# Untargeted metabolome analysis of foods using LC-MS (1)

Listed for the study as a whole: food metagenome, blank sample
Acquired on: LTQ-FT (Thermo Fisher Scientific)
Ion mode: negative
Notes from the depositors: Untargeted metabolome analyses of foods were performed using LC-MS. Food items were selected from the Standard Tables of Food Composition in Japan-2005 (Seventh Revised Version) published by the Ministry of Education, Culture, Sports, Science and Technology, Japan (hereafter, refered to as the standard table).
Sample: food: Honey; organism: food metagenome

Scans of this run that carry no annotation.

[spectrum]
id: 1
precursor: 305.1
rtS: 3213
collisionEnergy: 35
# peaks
113.0 / 10, 122.7 / 3, 125.0 / 17, 127.0 / 13, 140.9 / 4, 143.0 / 25, 156.9 / 5, 158.9 / 7,
161.0 / 27, 167.0 / 5, 173.0 / 4, 174.9 / 6, 178.8 / 7, 185.0 / 9, 187.0 / 5, 193.3 / 3,
196.9 / 8, 208.9 / 6, 215.0 / 20, 219.3 / 5, 227.3 / 13, 231.0 / 7, 233.1 / 4, 243.2 / 11,
244.7 / 4, 250.7 / 4, 257.1 / 6, 259.0 / 18, 261.0 / 16, 268.6 / 10, 269.4 / 6, 275.0 / 13,
277.3 / 5, 286.3 / 67, 287.1 / 100, 297.0 / 4

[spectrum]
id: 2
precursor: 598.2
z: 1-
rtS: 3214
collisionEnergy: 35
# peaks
332.4 / 3, 342.2 / 7, 343.2 / 3, 358.1 / 17, 359.2 / 3, 436.3 / 7, 437.3 / 3, 452.3 / 23,
453.3 / 5, 462.3 / 49, 463.3 / 19, 478.3 / 100, 479.3 / 39

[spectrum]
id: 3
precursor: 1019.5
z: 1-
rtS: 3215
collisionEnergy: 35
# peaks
529.6 / 13, 533.5 / 10, 667.0 / 13, 859.6 / 45, 885.7 / 13, 913.4 / 12, 959.7 / 6, 964.5 / 12,
974.5 / 18, 975.2 / 15, 997.5 / 16, 1000.7 / 59, 1002.5 / 100, 1004.3 / 58

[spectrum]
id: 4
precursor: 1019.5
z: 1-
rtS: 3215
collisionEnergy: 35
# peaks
520.5 / 12, 534.6 / 79, 634.4 / 77, 705.1 / 12, 716.6 / 12, 818.2 / 18, 828.6 / 27, 852.2 / 100,
859.0 / 90, 959.8 / 47, 973.5 / 22, 975.0 / 33, 975.9 / 91, 976.6 / 27, 984.2 / 97

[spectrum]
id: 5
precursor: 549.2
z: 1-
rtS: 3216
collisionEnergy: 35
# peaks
259.2 / 4, 287.1 / 5, 307.1 / 2, 313.0 / 2, 315.6 / 4, 317.2 / 2, 338.1 / 2, 369.4 / 9,
380.2 / 4, 386.6 / 4, 387.5 / 3, 402.7 / 2, 428.9 / 6, 439.3 / 2, 453.0 / 8, 455.4 / 7,
460.2 / 4, 469.3 / 3, 473.4 / 3, 485.3 / 2, 486.4 / 3, 487.2 / 8, 501.6 / 2, 503.3 / 100,
504.4 / 3, 505.5 / 2, 511.0 / 4, 513.5 / 2, 519.2 / 9, 521.4 / 3, 531.3 / 20, 533.6 / 3

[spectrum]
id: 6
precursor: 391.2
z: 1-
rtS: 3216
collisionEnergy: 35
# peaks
229.2 / 100, 271.1 / 4, 300.4 / 2, 301.1 / 15, 331.2 / 26, 345.2 / 6, 347.2 / 7, 355.3 / 5,
373.2 / 6

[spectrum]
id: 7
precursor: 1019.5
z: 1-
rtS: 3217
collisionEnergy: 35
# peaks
414.3 / 20, 665.2 / 77, 675.6 / 22, 722.2 / 79, 794.4 / 39, 812.3 / 17, 814.2 / 20, 826.2 / 22,
886.1 / 25, 938.4 / 28, 942.8 / 59, 954.4 / 57, 960.3 / 45, 974.0 / 94, 975.5 / 40, 990.7 / 100

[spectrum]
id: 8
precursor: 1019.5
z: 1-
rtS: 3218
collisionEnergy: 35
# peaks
412.0 / 28, 809.4 / 32, 877.6 / 100, 931.2 / 62, 949.1 / 28, 977.4 / 97

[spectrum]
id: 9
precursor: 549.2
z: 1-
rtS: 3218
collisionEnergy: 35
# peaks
314.3 / 2, 323.1 / 2, 324.1 / 4, 348.4 / 3, 352.7 / 3, 356.0 / 4, 368.9 / 3, 374.3 / 3,
380.2 / 6, 399.2 / 3, 413.1 / 4, 453.4 / 3, 461.3 / 3, 462.3 / 3, 466.6 / 3, 471.6 / 2,
473.3 / 2, 477.4 / 6, 488.3 / 2, 494.1 / 6, 501.2 / 2, 503.3 / 100, 505.3 / 12, 513.1 / 7,
514.1 / 4, 519.5 / 3, 529.3 / 4, 531.3 / 10

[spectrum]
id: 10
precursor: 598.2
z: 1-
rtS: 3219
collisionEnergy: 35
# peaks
316.2 / 3, 332.5 / 2, 342.3 / 10, 343.2 / 6, 358.2 / 20, 359.3 / 7, 436.4 / 7, 437.5 / 4,
452.3 / 17, 453.4 / 8, 462.3 / 64, 463.3 / 27, 478.3 / 100, 479.2 / 39, 551.4 / 2, 581.3 / 5

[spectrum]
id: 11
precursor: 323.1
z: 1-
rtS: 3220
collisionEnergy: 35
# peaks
96.8 / 3, 101.0 / 18, 113.0 / 29, 119.0 / 9, 125.0 / 10, 130.9 / 6, 141.0 / 2, 142.9 / 29,
159.1 / 4, 161.0 / 100, 167.0 / 5, 172.9 / 3, 178.9 / 17, 185.0 / 4, 197.1 / 2, 203.1 / 11,
221.1 / 17, 233.1 / 89, 235.2 / 11, 263.1 / 6, 275.2 / 10, 277.1 / 16, 279.2 / 7, 287.2 / 2,
293.1 / 10, 305.2 / 44

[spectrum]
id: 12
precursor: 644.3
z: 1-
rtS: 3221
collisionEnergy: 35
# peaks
482.4 / 42, 508.3 / 100, 509.3 / 3

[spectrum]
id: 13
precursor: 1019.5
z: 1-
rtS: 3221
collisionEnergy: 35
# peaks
602.1 / 23, 621.6 / 33, 781.3 / 100, 839.7 / 12, 842.6 / 6, 858.8 / 9, 880.0 / 25, 898.1 / 37,
918.5 / 33, 961.3 / 13, 975.7 / 11, 985.7 / 21, 992.0 / 8, 1003.9 / 47

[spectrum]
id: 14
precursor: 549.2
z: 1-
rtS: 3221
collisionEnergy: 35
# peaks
307.5 / 2, 313.5 / 2, 315.2 / 4, 323.0 / 4, 368.6 / 3, 369.6 / 4, 381.2 / 3, 399.1 / 2,
425.2 / 5, 429.5 / 6, 453.2 / 2, 489.4 / 7, 503.2 / 100, 505.2 / 7, 505.9 / 4, 512.9 / 4,
519.1 / 5, 529.7 / 3, 530.9 / 11, 531.6 / 2

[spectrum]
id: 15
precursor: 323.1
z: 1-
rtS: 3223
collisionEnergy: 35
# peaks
100.9 / 15, 113.0 / 25, 118.9 / 7, 125.0 / 5, 129.0 / 2, 131.0 / 3, 143.0 / 23, 155.1 / 3,
160.9 / 100, 167.0 / 3, 179.0 / 13, 203.0 / 13, 215.0 / 4, 221.1 / 13, 233.1 / 80, 235.1 / 8,
251.0 / 3, 262.8 / 2, 275.2 / 4, 277.1 / 17, 279.2 / 3, 293.0 / 4, 305.1 / 36

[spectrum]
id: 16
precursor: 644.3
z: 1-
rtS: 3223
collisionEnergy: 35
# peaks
482.4 / 35, 494.2 / 2, 508.3 / 100

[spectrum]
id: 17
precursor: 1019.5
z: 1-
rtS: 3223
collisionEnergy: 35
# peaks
747.3 / 31, 830.7 / 38, 841.0 / 11, 901.5 / 9, 972.5 / 100, 999.2 / 66, 1000.0 / 19, 1003.1 / 66

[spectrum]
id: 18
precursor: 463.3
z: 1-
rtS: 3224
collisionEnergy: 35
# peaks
301.3 / 100, 343.3 / 5, 373.3 / 7, 403.2 / 4, 417.1 / 2

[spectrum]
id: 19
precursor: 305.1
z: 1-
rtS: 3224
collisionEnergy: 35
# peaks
100.9 / 16, 113.0 / 13, 114.8 / 5, 125.0 / 20, 127.1 / 9, 142.9 / 52, 155.1 / 6, 161.0 / 32,
163.1 / 7, 176.6 / 9, 178.9 / 23, 187.0 / 7, 193.1 / 5, 197.1 / 18, 205.2 / 5, 208.9 / 11,
215.0 / 26, 225.0 / 4, 227.2 / 7, 231.1 / 6, 233.1 / 8, 243.2 / 8, 244.0 / 5, 245.1 / 10,
247.1 / 4, 259.1 / 11, 261.1 / 26, 263.3 / 6, 269.2 / 8, 271.2 / 6, 275.1 / 14, 277.1 / 16,
284.3 / 6, 286.4 / 76, 287.2 / 100, 290.0 / 4

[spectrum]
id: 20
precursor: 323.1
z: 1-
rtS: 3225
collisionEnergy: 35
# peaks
100.9 / 24, 110.9 / 2, 112.9 / 30, 119.0 / 6, 125.0 / 7, 130.9 / 4, 143.0 / 25, 158.9 / 2,
160.9 / 100, 167.1 / 4, 178.9 / 17, 196.9 / 4, 203.1 / 12, 215.0 / 4, 221.1 / 18, 233.0 / 76,
235.0 / 6, 245.1 / 3, 251.0 / 4, 263.1 / 6, 275.1 / 9, 277.1 / 16, 279.3 / 4, 293.1 / 5,
305.2 / 50

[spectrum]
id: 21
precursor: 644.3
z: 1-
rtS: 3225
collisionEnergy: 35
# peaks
482.3 / 42, 508.3 / 100

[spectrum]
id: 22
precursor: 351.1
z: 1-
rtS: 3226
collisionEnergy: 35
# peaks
173.1 / 14, 178.9 / 6, 203.0 / 4, 291.2 / 3, 293.0 / 3, 304.5 / 7, 305.1 / 100, 307.0 / 2,
323.1 / 9, 332.6 / 3, 333.3 / 8

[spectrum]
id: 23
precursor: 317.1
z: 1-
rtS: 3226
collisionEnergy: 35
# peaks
231.0 / 4, 273.2 / 14, 289.1 / 100, 299.2 / 12

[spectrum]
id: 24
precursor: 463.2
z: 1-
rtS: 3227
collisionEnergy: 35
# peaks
301.2 / 100, 343.3 / 4, 373.1 / 3, 403.3 / 6, 417.2 / 4, 419.2 / 3, 445.3 / 6

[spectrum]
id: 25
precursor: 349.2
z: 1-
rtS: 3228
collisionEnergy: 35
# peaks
100.9 / 9, 113.0 / 19, 114.9 / 5, 118.9 / 17, 125.1 / 4, 130.8 / 6, 142.9 / 26, 149.1 / 6,
161.0 / 29, 167.0 / 3, 169.2 / 12, 179.0 / 100, 187.1 / 2, 205.5 / 3, 214.1 / 2, 223.1 / 4,
247.1 / 2, 259.0 / 5, 269.2 / 5, 277.3 / 2, 286.9 / 2, 289.1 / 5, 303.1 / 28, 304.4 / 2,
305.2 / 11, 306.2 / 2, 313.1 / 7, 318.6 / 2, 320.9 / 4, 330.3 / 6, 331.2 / 29

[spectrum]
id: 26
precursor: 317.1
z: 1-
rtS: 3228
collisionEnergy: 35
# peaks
231.2 / 6, 273.1 / 15, 289.1 / 100, 299.1 / 11

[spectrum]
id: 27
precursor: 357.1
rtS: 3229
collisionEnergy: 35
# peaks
205.1 / 3, 280.1 / 3, 283.1 / 100, 295.1 / 3, 313.2 / 34, 339.1 / 5

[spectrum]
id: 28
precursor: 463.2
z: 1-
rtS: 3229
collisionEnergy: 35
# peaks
301.2 / 100, 337.4 / 2, 343.4 / 3, 373.3 / 5, 403.3 / 3, 417.2 / 3, 419.3 / 3, 445.1 / 5

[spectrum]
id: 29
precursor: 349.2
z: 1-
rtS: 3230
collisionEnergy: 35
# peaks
100.8 / 5, 112.9 / 23, 118.9 / 35, 124.9 / 3, 131.0 / 9, 143.0 / 32, 149.0 / 8, 161.0 / 32,
169.0 / 17, 179.0 / 100, 219.2 / 2, 259.0 / 3, 269.4 / 4, 270.9 / 2, 281.5 / 2, 285.3 / 3,
287.2 / 10, 289.1 / 5, 293.2 / 2, 302.1 / 3, 303.2 / 13, 305.1 / 14, 313.4 / 3, 330.4 / 11,
331.2 / 14

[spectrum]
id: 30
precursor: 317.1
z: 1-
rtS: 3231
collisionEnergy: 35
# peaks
231.1 / 5, 273.1 / 14, 289.1 / 100, 299.2 / 12

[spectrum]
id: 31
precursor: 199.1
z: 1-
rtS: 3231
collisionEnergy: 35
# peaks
137.1 / 20, 155.0 / 100, 181.1 / 12

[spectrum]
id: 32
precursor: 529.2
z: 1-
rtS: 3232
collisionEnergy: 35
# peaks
169.3 / 5, 217.2 / 5, 223.3 / 10, 267.3 / 4, 276.5 / 5, 277.1 / 15, 295.3 / 15, 327.3 / 7,
329.3 / 70, 331.3 / 100, 337.1 / 5, 349.3 / 25, 354.9 / 9, 367.2 / 24, 389.3 / 7, 391.2 / 6,
401.4 / 10, 403.4 / 6, 409.1 / 33, 415.1 / 15, 423.5 / 8, 428.0 / 14, 433.2 / 17, 439.4 / 30,
455.1 / 7, 467.3 / 7, 469.4 / 28, 483.1 / 16, 485.0 / 54, 487.7 / 5, 491.5 / 5, 493.1 / 15,
499.2 / 10, 509.6 / 16, 511.3 / 72, 519.8 / 11

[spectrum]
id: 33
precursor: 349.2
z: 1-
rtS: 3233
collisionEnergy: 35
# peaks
101.0 / 9, 113.0 / 24, 119.0 / 20, 125.0 / 4, 130.9 / 11, 143.0 / 31, 148.9 / 4, 160.9 / 19,
169.1 / 16, 179.0 / 100, 259.2 / 4, 261.3 / 2, 287.2 / 3, 291.2 / 4, 303.1 / 13, 305.2 / 9,
330.2 / 5, 331.2 / 15

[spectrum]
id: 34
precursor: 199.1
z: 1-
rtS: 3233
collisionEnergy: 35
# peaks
137.0 / 19, 155.1 / 100, 181.0 / 12

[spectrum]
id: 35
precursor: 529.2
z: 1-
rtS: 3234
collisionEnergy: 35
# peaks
270.2 / 5, 271.4 / 7, 279.4 / 10, 287.3 / 6, 291.2 / 18, 313.1 / 10, 319.2 / 8, 325.3 / 9,
327.2 / 9, 329.4 / 53, 331.2 / 100, 332.3 / 6, 333.2 / 5, 337.3 / 30, 349.5 / 34, 351.0 / 5,
353.2 / 6, 367.2 / 45, 371.1 / 11, 378.7 / 7, 381.6 / 15, 395.2 / 5, 409.0 / 12, 411.4 / 12,
413.2 / 16, 423.4 / 15, 439.0 / 9, 467.1 / 13, 483.3 / 24, 485.2 / 24, 493.0 / 5, 497.2 / 7,
499.3 / 18, 509.4 / 9, 511.3 / 70, 512.3 / 9

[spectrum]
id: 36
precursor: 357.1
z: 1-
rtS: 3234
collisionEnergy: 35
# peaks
205.0 / 3, 283.1 / 100, 295.2 / 3, 313.2 / 39, 339.3 / 3

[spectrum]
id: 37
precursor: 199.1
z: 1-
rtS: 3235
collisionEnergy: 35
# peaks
137.0 / 20, 155.0 / 100, 181.0 / 11

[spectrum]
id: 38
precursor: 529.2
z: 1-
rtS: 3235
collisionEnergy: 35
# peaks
186.6 / 5, 221.1 / 4, 229.3 / 13, 271.3 / 24, 281.0 / 14, 305.3 / 12, 312.5 / 5, 313.4 / 11,
327.3 / 7, 329.3 / 7, 331.4 / 87, 337.5 / 4, 343.4 / 5, 345.1 / 8, 349.1 / 35, 359.3 / 15,
366.1 / 38, 367.0 / 9, 367.7 / 5, 385.4 / 5, 389.2 / 12, 403.5 / 5, 411.2 / 17, 433.0 / 14,
439.7 / 14, 449.4 / 7, 468.5 / 17, 475.8 / 5, 483.4 / 6, 485.2 / 14, 486.5 / 9, 493.3 / 21,
495.2 / 5, 499.1 / 10, 501.4 / 6, 511.1 / 100

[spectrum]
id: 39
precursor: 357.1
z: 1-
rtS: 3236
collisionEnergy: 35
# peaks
204.9 / 2, 283.2 / 100, 295.1 / 3, 313.1 / 43, 339.2 / 4

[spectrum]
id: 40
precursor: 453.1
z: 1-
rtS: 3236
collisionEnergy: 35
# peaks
210.2 / 2, 254.1 / 5, 271.1 / 3, 325.2 / 3, 365.2 / 85, 366.1 / 5, 367.2 / 6, 390.7 / 2,
408.3 / 24, 409.3 / 100, 410.3 / 4, 434.2 / 6, 435.3 / 21
